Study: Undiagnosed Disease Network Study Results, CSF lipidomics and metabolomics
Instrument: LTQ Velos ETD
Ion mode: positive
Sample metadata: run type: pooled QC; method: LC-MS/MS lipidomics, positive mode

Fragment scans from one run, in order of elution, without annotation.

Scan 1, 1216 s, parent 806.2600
strong (>30%): 237.079
medium (5-30%): 238.079 239.076 264.269 311.097
weak (<5%): 184.073

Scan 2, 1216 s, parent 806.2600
strong (>30%): 757.039
medium (5-30%): 237.017 747.505 776.412
weak (<5%): 238.024 239.092

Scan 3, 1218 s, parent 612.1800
strong (>30%): 221.084 355.069 356.070 357.067
medium (5-30%): 147.066 149.045 222.084 223.080 239.094 241.091 266.999 268.995 281.051 282.050 283.048 285.009 286.009 287.006 299.061 301.058 400.982 401.985 402.981 417.035
weak (<5%): 151.041 415.038 420.992

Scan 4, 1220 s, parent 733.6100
strong (>30%): 184.068 185.053
medium (5-30%): 186.052 715.643

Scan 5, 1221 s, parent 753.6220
strong (>30%): 184.073 570.521
medium (5-30%): 146.982 694.514

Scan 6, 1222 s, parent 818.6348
strong (>30%): 760.506
medium (5-30%): 504.378 758.680 759.565 800.565

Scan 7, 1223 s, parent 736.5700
strong (>30%): 184.073
medium (5-30%): 185.077 186.077

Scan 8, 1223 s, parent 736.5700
strong (>30%): 184.014
medium (5-30%): 184.985 185.987

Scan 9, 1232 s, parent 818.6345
strong (>30%): 504.373 677.527 760.480
medium (5-30%): 478.230 633.542 758.556 759.510 775.469 782.698 783.707 800.802
weak (<5%): 774.446

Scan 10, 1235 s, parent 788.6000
strong (>30%): 183.972
medium (5-30%): 184.961 185.973 729.487

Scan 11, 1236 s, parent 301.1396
strong (>30%): 240.221
medium (5-30%): 158.925 212.252 241.054 242.012 257.092 283.287 284.251
weak (<5%): 197.059

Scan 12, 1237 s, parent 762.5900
strong (>30%): 184.023
medium (5-30%): 185.028 186.043 378.272
weak (<5%): 385.375

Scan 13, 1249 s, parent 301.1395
strong (>30%): 240.276
medium (5-30%): 155.091 158.963 189.007 205.058 241.040 241.986 242.954 245.193 259.216 269.150 272.293 283.123
weak (<5%): 114.069 219.080 254.218 255.277 284.230

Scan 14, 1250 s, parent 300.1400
strong (>30%): 241.142 282.235 283.218
medium (5-30%): 81.004 82.081 96.072 127.999 148.158 168.080 169.126 171.033 227.952 240.304 242.189 248.914 258.030 259.110 259.989 277.073
weak (<5%): 74.101 225.997

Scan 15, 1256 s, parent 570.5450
strong (>30%): 225.141 272.224 553.357
medium (5-30%): 123.082 134.995 149.104 207.217 254.187 271.283 328.259 371.162 496.427 552.388
weak (<5%): 121.006 137.090 151.076 163.070 273.303 299.292

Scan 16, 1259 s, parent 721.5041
strong (>30%): 183.981 661.449 662.461
medium (5-30%): 185.171 537.600 538.541 551.481 591.588 596.491 605.397 607.272 703.516 704.527
weak (<5%): 552.571 712.817

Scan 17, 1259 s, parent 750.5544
strong (>30%): 364.177 625.462 626.545 663.363
medium (5-30%): 387.335 496.292 604.532 607.337 609.516 664.392 718.558 732.567
weak (<5%): 183.864 390.220 733.715

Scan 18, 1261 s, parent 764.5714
strong (>30%): 184.078 479.282 480.208 623.526 745.748 746.576 747.576
medium (5-30%): 343.263 344.265 404.276 433.483 458.323 459.297 481.220 497.204 563.965 592.210 628.065 629.180 648.713 659.497 665.963 678.507 704.699 719.859 729.804 735.391 751.285

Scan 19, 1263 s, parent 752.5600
strong (>30%): 184.073 389.303
medium (5-30%): 143.897 198.088 229.878 252.814 266.280 363.291 376.108 461.384 488.154 495.227 517.483 552.313 629.586 680.595
weak (<5%): 109.008 366.263

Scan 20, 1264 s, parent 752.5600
strong (>30%): 364.223 389.268 390.223 611.461 665.479 734.393
medium (5-30%): 183.957 198.066 339.305 363.354 414.319 609.342 663.509 664.445 692.487
weak (<5%): 694.305

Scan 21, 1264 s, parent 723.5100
strong (>30%): 599.550 663.407 664.468
medium (5-30%): 607.378 608.437 625.626 705.302 706.327
weak (<5%): 184.207 577.429

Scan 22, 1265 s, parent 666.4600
strong (>30%): 496.268 497.271 498.274 553.334 554.337 610.400
medium (5-30%): 440.205 441.209 442.211 552.332 609.397

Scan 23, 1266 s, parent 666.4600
strong (>30%): 609.437 610.369
medium (5-30%): 553.341 554.322

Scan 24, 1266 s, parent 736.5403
strong (>30%): 184.073 262.252
medium (5-30%): 185.077 186.078 250.253 280.264 495.259 551.332 607.394

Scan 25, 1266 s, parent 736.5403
strong (>30%): 183.977 262.167 556.467 574.535 663.414 701.529
medium (5-30%): 185.021 185.962 312.346 558.475 718.507 719.484
weak (<5%): 700.298

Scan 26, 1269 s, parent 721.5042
strong (>30%): 184.131
medium (5-30%): 186.111 239.071 367.245 388.315 439.256 450.517 483.397 517.292 537.699 589.565 596.503 627.332 628.023 636.334 658.245 661.309 662.022 676.715 685.603 686.486 694.696 702.490 703.500 704.651
weak (<5%): 198.152 662.631 677.523

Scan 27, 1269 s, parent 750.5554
strong (>30%): 184.073
medium (5-30%): 162.926 185.076 186.077 250.220 298.124 322.689 409.072 495.240 607.383 734.260
weak (<5%): 185.152 209.181

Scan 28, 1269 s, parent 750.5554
strong (>30%): 184.080 626.519 663.567
medium (5-30%): 185.144 322.195 387.384 390.406 514.692 561.611 607.476 609.763 625.607 664.476 690.639 691.892 692.761 707.899 715.569
weak (<5%): 729.056

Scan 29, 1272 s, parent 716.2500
strong (>30%): 237.079 239.076
medium (5-30%): 238.079
weak (<5%): 311.097

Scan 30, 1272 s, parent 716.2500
strong (>30%): 237.060 238.039 239.040
medium (5-30%): 311.082 312.138 313.078 355.004 371.053 372.136 373.147 387.046 461.071
weak (<5%): 206.975 223.028 357.124 385.145 447.125

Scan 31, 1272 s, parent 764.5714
strong (>30%): 102.127
medium (5-30%): 184.073

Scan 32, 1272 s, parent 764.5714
strong (>30%): 378.227 404.347 746.509 747.426
medium (5-30%): 184.003 236.196 283.222 361.235 387.286 462.479 583.569 584.553 601.512 623.594 646.339 658.711 663.526 673.937 690.001 704.635 706.555 718.236 722.010 728.403 729.599 730.515 748.339 754.834

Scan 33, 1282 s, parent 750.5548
strong (>30%): 184.097 625.621 626.658 663.493 690.577 691.612 731.941 732.800
medium (5-30%): 364.440 390.419 420.400 512.327 556.039 591.537 609.679 665.813 669.636 673.574 676.597 687.450 689.638 692.586 706.941 707.811 714.574 715.682 720.574 733.767

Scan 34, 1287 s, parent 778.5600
strong (>30%): 386.290 390.288 392.291 393.292 394.286 760.571
medium (5-30%): 385.304 387.276 389.324 637.549 759.543

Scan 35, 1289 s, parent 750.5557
strong (>30%): 184.073 185.077 186.078
medium (5-30%): 187.082
weak (<5%): 124.999

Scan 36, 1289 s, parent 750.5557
strong (>30%): 183.980 184.987 663.387
medium (5-30%): 185.971 186.996 390.208 412.245 459.248 603.236 609.426 625.528 626.586 675.644 687.173 689.801 690.717 691.519 692.528 706.640 707.467 731.974 732.645 733.480
weak (<5%): 550.571 607.436 620.292 630.828 676.677

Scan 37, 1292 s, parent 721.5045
strong (>30%): 183.998
medium (5-30%): 185.071 703.530

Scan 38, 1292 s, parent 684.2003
strong (>30%): 221.084 341.017 355.069 359.028 429.088
medium (5-30%): 147.065 149.045 207.032 223.064 225.043 239.095 266.999 281.051 285.009 299.061 400.984 475.003
weak (<5%): 418.995

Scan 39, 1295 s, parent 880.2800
strong (>30%): 237.079
medium (5-30%): 238.079 239.075 311.097

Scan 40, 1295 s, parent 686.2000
strong (>30%): 149.045 221.084 225.043 341.017 342.018 343.015 355.069 356.070 357.067 359.028 360.029 361.025 431.087
medium (5-30%): 147.066 207.032 222.084 223.080 227.040 239.094 266.998 281.051 285.009 299.061 402.982 429.088 430.088 477.001 668.437

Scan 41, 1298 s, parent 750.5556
strong (>30%): 184.073 185.076 186.077
medium (5-30%): 209.900 260.727 286.983 340.194 354.325 482.774 495.255 532.648 551.326 565.540 589.585 715.133
weak (<5%): 138.998 224.109 310.232

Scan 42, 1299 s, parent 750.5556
strong (>30%): 183.947 185.061 626.533 652.488 663.316 664.886 690.521 707.423 732.470 733.523
medium (5-30%): 186.018 372.213 390.314 412.193 576.491 607.338 614.722 620.391 631.977 665.832 673.349 689.508 691.758 693.371 704.233 714.507 715.431 731.621

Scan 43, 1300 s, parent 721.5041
strong (>30%): 184.073
medium (5-30%): 185.077

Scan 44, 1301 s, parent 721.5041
strong (>30%): 183.954 661.286 703.473 704.590
medium (5-30%): 184.962 405.206 443.230 477.439 485.480 515.587 519.116 591.356 603.162 615.432 635.498 636.424 642.451 647.462 662.310 663.430 665.329 675.554 684.839 685.704 686.628 694.648 702.545 711.956

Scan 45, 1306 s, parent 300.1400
strong (>30%): 240.018 241.071 282.225 283.092
medium (5-30%): 90.118 124.164 167.968 175.224 195.129 197.084 200.015 236.253 242.093 256.781 260.096 265.139 270.298 272.327
weak (<5%): 128.127 139.976 199.123

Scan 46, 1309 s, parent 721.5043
strong (>30%): 184.073
medium (5-30%): 90.117 108.102 109.101 124.947 185.075 191.847 308.080 444.013 488.375 496.248 634.140 678.472
weak (<5%): 91.877 299.821 425.488 425.502

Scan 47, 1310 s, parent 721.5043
strong (>30%): 183.969 661.322 703.506 704.490
medium (5-30%): 313.243 419.325 433.335 435.372 531.277 575.431 579.267 591.255 597.561 603.342 607.417 623.395 629.438 636.539 647.536 662.511 663.578 675.584 685.526 686.505 689.379 694.640 702.801 712.630

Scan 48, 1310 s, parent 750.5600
strong (>30%): 164.008 707.498
medium (5-30%): 120.966 145.998 305.283 412.257 441.237 587.540 609.520
weak (<5%): 109.101

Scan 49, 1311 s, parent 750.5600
strong (>30%): 707.384
medium (5-30%): 412.231 609.406
weak (<5%): 587.474 732.511

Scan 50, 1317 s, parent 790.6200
strong (>30%): 184.048
medium (5-30%): 185.023

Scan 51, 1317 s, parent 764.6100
strong (>30%): 184.073
medium (5-30%): 185.077 186.077
